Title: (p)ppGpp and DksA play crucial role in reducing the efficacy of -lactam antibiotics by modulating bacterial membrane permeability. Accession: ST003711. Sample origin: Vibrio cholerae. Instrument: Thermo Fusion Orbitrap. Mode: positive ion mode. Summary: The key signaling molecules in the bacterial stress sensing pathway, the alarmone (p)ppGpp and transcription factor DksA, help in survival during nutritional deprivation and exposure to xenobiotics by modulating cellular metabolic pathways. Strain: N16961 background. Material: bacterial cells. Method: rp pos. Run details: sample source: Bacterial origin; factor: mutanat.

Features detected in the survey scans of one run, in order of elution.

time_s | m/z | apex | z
261 | 630.6519 | 2.9e4 | 2
261 | 635.6282 | 2.6e4 | 2
261 | 620.6483 | 2.3e4 | -
261 | 638.6342 | 1.7e4 | 2
261 | 208.1332 | 9.8e3 | -
261 | 313.2141 | 5.3e3 | -
261 | 173.0787 | 5.2e3 | -
263 | 363.1763 | 2.3e4 | -
263 | 138.0550 | 2.1e4 | -
263 | 376.6461 | 1.4e4 | -
263 | 405.1980 | 1.1e4 | -
263 | 192.1383 | 7.7e3 | -
265 | 320.0717 | 3.9e4 | -
265 | 126.0551 | 6.0e3 | -
267 | 173.0288 | 5.1e3 | -
268 | 374.6304 | 4.3e4 | -
268 | 348.1766 | 3.4e4 | -
268 | 215.1390 | 2.2e4 | -
268 | 586.1882 | 1.6e4 | -
268 | 344.1453 | 5.7e3 | -
268 | 376.1716 | 5.3e3 | -
270 | 149.0598 | 2.6e4 | -
270 | 100.0758 | 1.8e4 | -
270 | 290.1711 | 1.2e4 | -
270 | 418.2297 | 1.2e4 | -
270 | 173.1536 | 5.3e3 | -
272 | 127.0503 | 4.4e4 | -
272 | 144.0656 | 2.2e4 | -
272 | 212.0530 | 1.9e4 | -
272 | 388.2101 | 1.7e4 | -
272 | 403.2301 | 1.2e4 | -
272 | 357.0670 | 6.7e3 | -
272 | 136.1050 | 5.8e3 | -
272 | 190.0710 | 5.0e3 | -
274 | 381.6383 | 3.7e4 | -
274 | 320.0966 | 3.2e4 | -
274 | 332.1816 | 3.0e4 | -
274 | 359.2289 | 1.3e4 | -
274 | 472.5779 | 8.2e3 | -
274 | 176.9845 | 5.9e3 | -
274 | 279.2724 | 4.4e3 | -
275 | 479.2431 | 3.0e4 | -
275 | 423.6558 | 2.3e4 | -
275 | 768.1225 | 1.8e4 | -
275 | 419.2137 | 1.2e4 | -
275 | 298.0820 | 1.0e4 | -
275 | 922.3156 | 8.3e3 | -
275 | 193.1223 | 4.2e3 | -
277 | 547.1648 | 3.4e4 | -
277 | 361.2082 | 1.4e4 | -
277 | 385.6952 | 1.4e4 | -
277 | 302.1717 | 1.3e4 | -
277 | 235.1904 | 4.6e3 | -
277 | 139.0503 | 4.3e3 | -
279 | 347.1926 | 4.3e4 | -
279 | 98.9843 | 1.4e4 | -
279 | 362.1922 | 1.0e4 | -
279 | 238.0790 | 7.0e3 | -
279 | 411.0207 | 6.3e3 | -
279 | 193.0288 | 5.9e3 | -
279 | 125.1326 | 5.9e3 | -
281 | 317.1821 | 1.4e4 | -
281 | 389.2034 | 7.6e3 | -
281 | 455.4072 | 6.2e3 | -
281 | 86.1047 | 5.2e3 | -
281 | 173.0790 | 3.7e3 | -
282 | 162.9914 | 4.1e4 | -
282 | 165.0910 | 2.3e4 | -
282 | 748.2533 | 1.5e4 | -
284 | 246.1448 | 2.7e4 | -
284 | 141.0910 | 1.4e4 | -
284 | 120.9809 | 1.3e4 | -
284 | 177.1638 | 1.1e4 | -
284 | 405.1246 | 1.0e4 | -
284 | 147.0139 | 9.3e3 | -
284 | 173.0288 | 7.0e3 | -
284 | 193.1199 | 5.2e3 | -
284 | 317.0294 | 5.2e3 | -
286 | 403.2188 | 1.8e4 | -
286 | 390.1872 | 7.1e3 | -
286 | 163.0182 | 5.7e3 | -
286 | 313.2141 | 5.5e3 | -
286 | 165.1639 | 5.4e3 | -
286 | 359.3157 | 4.6e3 | -
286 | 158.0812 | 4.2e3 | -
286 | 164.9801 | 4.2e3 | -
286 | 116.0166 | 4.1e3 | -
286 | 177.9560 | 4.1e3 | -
286 | 153.0527 | 4.1e3 | -
288 | 537.0992 | 2.8e4 | 2
288 | 115.0391 | 2.2e4 | -
288 | 316.1868 | 1.0e4 | -
288 | 283.1265 | 9.9e3 | -
288 | 223.1693 | 7.5e3 | -
288 | 548.0902 | 7.4e3 | -
288 | 430.0888 | 5.6e3 | -
288 | 174.1278 | 4.9e3 | -
288 | 243.1956 | 4.1e3 | -
290 | 250.1034 | 4.2e4 | -
290 | 549.7569 | 1.9e4 | -
